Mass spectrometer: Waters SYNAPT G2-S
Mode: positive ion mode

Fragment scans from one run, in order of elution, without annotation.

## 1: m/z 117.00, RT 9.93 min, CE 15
50.02 | 24; 55.46 | 31; 56.53 | 60; 58.98 | 30; 68.49 | 49; 77.07 | 15; 80.30 | 19; 85.31 | 40; 86.52 | 100; 88.54 | 42; 91.74 | 28; 95.17 | 35; 95.92 | 20; 98.90 | 26; 103.82 | 33; 106.95 | 19; 108.56 | 39; 108.63 | 19; 109.66 | 23; 110.84 | 54; 112.19 | 46; 113.59 | 23; 114.63 | 23

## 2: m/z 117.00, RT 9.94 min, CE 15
78.37 | 100

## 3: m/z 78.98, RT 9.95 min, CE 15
50.51 | 27; 54.02 | 49; 54.25 | 55; 54.46 | 30; 57.72 | 25; 60.63 | 23; 71.06 | 100; 74.89 | 38

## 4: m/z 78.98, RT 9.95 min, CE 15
58.73 | 100

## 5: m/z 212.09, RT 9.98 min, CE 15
50.83 | 40; 51.56 | 41; 61.17 | 52; 66.40 | 100; 71.56 | 44; 71.94 | 63; 74.10 | 37; 80.98 | 88; 81.06 | 85; 83.68 | 73; 89.13 | 53; 94.75 | 45; 97.10 | 48; 122.31 | 53; 149.83 | 45; 153.61 | 49; 158.74 | 47; 159.04 | 36; 159.58 | 60; 159.94 | 60; 161.13 | 47; 161.94 | 34; 177.94 | 40; 179.34 | 48; 183.69 | 44; 184.07 | 48; 185.63 | 47; 207.48 | 41

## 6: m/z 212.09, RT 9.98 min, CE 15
51.40 | 57; 61.90 | 33; 67.27 | 80; 80.00 | 19; 99.30 | 65; 102.22 | 21; 105.83 | 28; 109.07 | 46; 111.02 | 21; 111.03 | 26; 111.09 | 61; 113.11 | 21; 126.56 | 24; 127.10 | 100; 133.02 | 44; 136.86 | 41; 152.14 | 32; 156.96 | 28; 159.04 | 51; 174.02 | 33; 177.06 | 20; 178.07 | 61; 180.01 | 52; 184.99 | 24

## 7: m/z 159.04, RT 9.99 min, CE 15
55.00 | 28; 55.40 | 22; 64.76 | 25; 69.40 | 51; 70.11 | 23; 71.66 | 28; 74.91 | 43; 83.93 | 34; 85.01 | 40; 87.03 | 45; 87.28 | 26; 90.74 | 33; 92.49 | 22; 97.01 | 33; 101.00 | 27; 103.02 | 27; 113.05 | 38; 115.02 | 100; 117.00 | 30; 117.05 | 32; 117.73 | 36; 119.28 | 35; 124.07 | 24; 131.01 | 39; 142.04 | 25; 150.78 | 31; 159.04 | 26; 159.04 | 30

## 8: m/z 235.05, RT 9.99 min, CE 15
63.77 | 19; 74.67 | 37; 75.42 | 19; 78.98 | 17; 83.23 | 75; 84.23 | 37; 90.43 | 17; 104.35 | 20; 112.07 | 37; 120.94 | 15; 123.89 | 17; 133.03 | 25; 136.97 | 22; 138.95 | 61; 139.95 | 18; 142.35 | 19; 145.92 | 29; 156.96 | 55; 160.35 | 25; 165.30 | 17; 179.10 | 27; 194.78 | 43; 198.95 | 47; 216.07 | 18; 218.05 | 37; 218.07 | 21; 225.20 | 15; 235.06 | 100

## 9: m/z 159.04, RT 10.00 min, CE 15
62.99 | 100; 78.98 | 17; 80.06 | 14; 87.03 | 34; 101.00 | 21; 103.02 | 10; 108.31 | 16; 111.02 | 28; 113.01 | 10; 113.04 | 9; 113.55 | 9; 117.00 | 17; 118.00 | 24; 129.03 | 42; 131.01 | 24; 135.97 | 28; 159.04 | 69

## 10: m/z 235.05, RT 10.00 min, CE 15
55.24 | 10; 78.98 | 7; 87.30 | 7; 89.02 | 10; 115.05 | 24; 117.00 | 19; 122.96 | 8; 130.13 | 14; 131.02 | 12; 133.11 | 16; 138.94 | 17; 138.95 | 100; 139.87 | 7; 141.96 | 10; 157.14 | 10; 159.04 | 14; 163.48 | 20; 172.97 | 20; 235.05 | 12; 235.11 | 26

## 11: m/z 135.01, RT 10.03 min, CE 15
50.40 | 36; 51.53 | 19; 52.01 | 21; 52.08 | 100; 58.53 | 32; 61.14 | 48; 70.82 | 17; 77.00 | 23; 80.17 | 67; 87.57 | 30; 93.91 | 23; 97.58 | 26; 106.98 | 29; 106.99 | 36; 130.26 | 30

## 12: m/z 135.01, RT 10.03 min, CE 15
50.12 | 17; 62.70 | 28; 62.99 | 54; 65.90 | 19; 69.08 | 31; 78.98 | 32; 90.49 | 19; 96.09 | 16; 103.00 | 23; 105.00 | 19; 108.76 | 40; 125.18 | 17; 126.58 | 21; 135.01 | 100

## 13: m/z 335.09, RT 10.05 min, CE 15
51.88 | 10; 78.99 | 10; 79.05 | 27; 113.00 | 11; 115.02 | 11; 122.26 | 10; 122.95 | 62; 138.95 | 100; 139.95 | 12; 140.94 | 27; 140.96 | 22; 141.03 | 9; 146.95 | 10; 156.96 | 26; 162.98 | 11; 164.96 | 31; 189.00 | 11; 192.99 | 12; 201.00 | 36; 202.00 | 13; 219.01 | 58; 220.91 | 12; 221.00 | 10; 221.01 | 16; 234.02 | 10; 261.05 | 29; 261.89 | 13; 263.04 | 11

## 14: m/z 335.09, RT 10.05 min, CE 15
79.05 | 8; 81.07 | 7; 117.00 | 7; 119.86 | 7; 122.95 | 30; 138.95 | 100; 139.95 | 11; 140.96 | 11; 156.96 | 11; 159.04 | 18; 162.98 | 15; 163.98 | 7; 164.96 | 9; 164.97 | 13; 180.99 | 9; 189.00 | 7; 190.98 | 10; 194.97 | 7; 199.98 | 7; 201.00 | 13; 202.97 | 9; 204.95 | 7; 219.01 | 38; 220.91 | 23; 220.99 | 7; 261.05 | 49; 262.05 | 15; 321.14 | 9

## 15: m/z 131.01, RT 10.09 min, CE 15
51.93 | 43; 53.27 | 54; 54.81 | 41; 56.97 | 17; 59.29 | 26; 61.74 | 55; 62.99 | 39; 63.72 | 100; 66.96 | 37; 68.97 | 48; 69.12 | 23; 69.75 | 45; 70.47 | 20; 72.15 | 22; 76.24 | 20; 78.98 | 26; 86.99 | 16; 89.58 | 28; 97.09 | 29; 99.14 | 33; 100.96 | 19; 102.58 | 29; 108.45 | 16; 108.82 | 16; 113.01 | 45; 122.59 | 26; 125.63 | 24

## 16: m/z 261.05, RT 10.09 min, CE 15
78.98 | 100; 80.05 | 32; 82.07 | 32; 102.24 | 36; 113.10 | 21; 123.95 | 21; 137.18 | 37; 137.97 | 40; 138.95 | 26; 140.95 | 19; 143.08 | 22; 146.95 | 34; 146.99 | 42; 148.11 | 51; 158.02 | 22; 158.06 | 42; 162.98 | 67; 163.98 | 22; 165.24 | 21; 171.00 | 22; 190.98 | 30; 195.04 | 19; 227.08 | 19; 229.76 | 37; 232.61 | 22; 236.79 | 40

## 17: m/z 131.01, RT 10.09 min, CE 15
78.99 | 100; 118.85 | 62

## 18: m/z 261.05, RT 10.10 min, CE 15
78.98 | 17; 78.99 | 38; 79.06 | 28; 97.08 | 21; 97.97 | 25; 103.02 | 12; 103.07 | 39; 114.11 | 20; 122.95 | 16; 136.97 | 16; 138.95 | 100; 143.08 | 43; 146.09 | 16; 158.03 | 31; 162.98 | 35; 165.07 | 17; 171.93 | 32; 182.03 | 12; 197.11 | 37; 197.81 | 87; 203.04 | 27; 203.27 | 37; 207.47 | 40; 210.72 | 14; 241.88 | 19; 255.22 | 24

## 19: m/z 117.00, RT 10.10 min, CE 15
70.98 | 65; 76.15 | 42; 76.75 | 44; 76.89 | 42; 79.90 | 35; 81.07 | 74; 81.62 | 74; 81.87 | 44; 94.29 | 100; 97.42 | 91; 97.66 | 35; 98.98 | 88; 112.50 | 40

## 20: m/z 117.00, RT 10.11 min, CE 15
71.36 | 100

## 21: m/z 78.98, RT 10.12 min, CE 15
53.35 | 29; 56.01 | 44; 57.86 | 58; 59.23 | 59; 65.81 | 100; 66.83 | 98

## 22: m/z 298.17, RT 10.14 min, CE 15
57.02 | 40; 76.24 | 78; 78.98 | 97; 96.56 | 46; 100.88 | 46; 105.21 | 87; 108.57 | 84; 131.78 | 45; 138.60 | 100; 140.96 | 45; 147.09 | 50; 152.03 | 63; 162.20 | 42; 162.93 | 40; 169.95 | 42; 181.11 | 65; 190.23 | 42; 191.99 | 52; 201.05 | 64; 203.07 | 89; 205.20 | 79; 216.89 | 42; 227.81 | 42; 238.10 | 82; 242.12 | 46; 242.46 | 52; 253.19 | 42; 281.14 | 66

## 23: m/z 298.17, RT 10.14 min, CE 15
78.98 | 37; 87.09 | 42; 100.08 | 59; 110.26 | 48; 113.11 | 36; 124.44 | 30; 125.11 | 48; 134.02 | 23; 144.02 | 41; 154.13 | 33; 155.30 | 31; 160.04 | 38; 162.98 | 20; 165.13 | 40; 189.00 | 32; 193.21 | 58; 221.02 | 28; 235.99 | 52; 238.10 | 100; 240.22 | 93; 241.10 | 30; 255.13 | 34; 262.42 | 22; 272.18 | 31; 282.15 | 27; 283.13 | 24; 296.52 | 22; 298.17 | 35

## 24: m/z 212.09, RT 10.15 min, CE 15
50.22 | 37; 54.22 | 56; 58.01 | 56; 60.31 | 56; 61.14 | 48; 69.31 | 38; 75.38 | 100; 78.43 | 36; 81.89 | 45; 123.15 | 35; 126.10 | 37; 132.11 | 49; 135.21 | 36; 137.11 | 48; 156.96 | 42; 158.05 | 74; 159.04 | 42; 159.05 | 45; 165.77 | 62; 168.88 | 40; 171.10 | 42; 174.80 | 58; 175.40 | 48; 183.02 | 38; 194.43 | 45; 206.25 | 41; 206.42 | 67; 209.81 | 42

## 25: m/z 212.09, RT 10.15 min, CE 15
73.97 | 20; 78.98 | 47; 79.10 | 51; 85.08 | 28; 103.02 | 41; 113.04 | 24; 136.10 | 31; 138.95 | 20; 158.06 | 37; 159.04 | 18; 173.82 | 16; 176.07 | 100; 209.61 | 28

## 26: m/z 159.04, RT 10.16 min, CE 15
51.05 | 14; 51.59 | 23; 55.33 | 20; 56.91 | 13; 60.37 | 20; 64.71 | 35; 67.05 | 18; 68.38 | 20; 85.01 | 37; 86.46 | 21; 86.60 | 17; 96.84 | 13; 100.91 | 13; 103.02 | 100; 105.00 | 13; 106.63 | 13; 110.55 | 18; 111.02 | 21; 115.02 | 32; 116.41 | 30; 117.00 | 22; 117.89 | 15; 131.01 | 12; 136.28 | 21; 141.03 | 19; 143.04 | 17; 158.99 | 13; 159.04 | 28

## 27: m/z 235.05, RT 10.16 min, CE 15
61.62 | 24; 67.05 | 15; 68.60 | 57; 69.05 | 59; 101.00 | 15; 117.00 | 18; 122.96 | 53; 124.95 | 14; 124.97 | 24; 125.74 | 20; 129.86 | 18; 131.50 | 25; 138.95 | 100; 138.96 | 16; 139.95 | 30; 140.95 | 23; 143.11 | 27; 148.97 | 21; 156.96 | 98; 157.96 | 24; 164.95 | 15; 164.97 | 33; 167.97 | 18; 172.97 | 28; 184.50 | 40; 187.99 | 55; 188.14 | 24; 197.71 | 18

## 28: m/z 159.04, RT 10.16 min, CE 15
62.99 | 20; 85.01 | 100; 86.99 | 100; 87.03 | 22; 97.01 | 26; 103.02 | 85; 114.00 | 41; 117.00 | 40; 117.99 | 39; 118.00 | 57; 119.00 | 57; 119.01 | 29; 124.34 | 78; 129.03 | 26; 130.04 | 22; 141.03 | 51; 159.04 | 100

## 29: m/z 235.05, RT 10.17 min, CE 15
52.59 | 10; 69.82 | 10; 77.04 | 17; 79.98 | 21; 101.08 | 13; 115.66 | 8; 128.11 | 22; 132.02 | 12; 138.95 | 100; 139.46 | 25; 140.94 | 11; 141.20 | 9; 159.04 | 14; 166.94 | 9; 175.42 | 8; 188.11 | 12; 190.98 | 19; 195.48 | 20; 198.98 | 10; 223.24 | 31; 235.05 | 11

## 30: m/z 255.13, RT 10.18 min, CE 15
50.63 | 57; 50.67 | 78; 60.17 | 41; 62.11 | 46; 66.43 | 37; 68.55 | 35; 71.30 | 33; 73.00 | 51; 76.18 | 41; 78.98 | 38; 109.72 | 35; 124.86 | 48; 128.28 | 52; 135.11 | 59; 138.95 | 57; 140.08 | 46; 140.95 | 100; 140.97 | 41; 152.03 | 40; 156.96 | 40; 178.93 | 57; 196.14 | 40; 198.02 | 97; 209.80 | 37; 212.09 | 41; 219.11 | 85; 227.10 | 35; 252.61 | 43
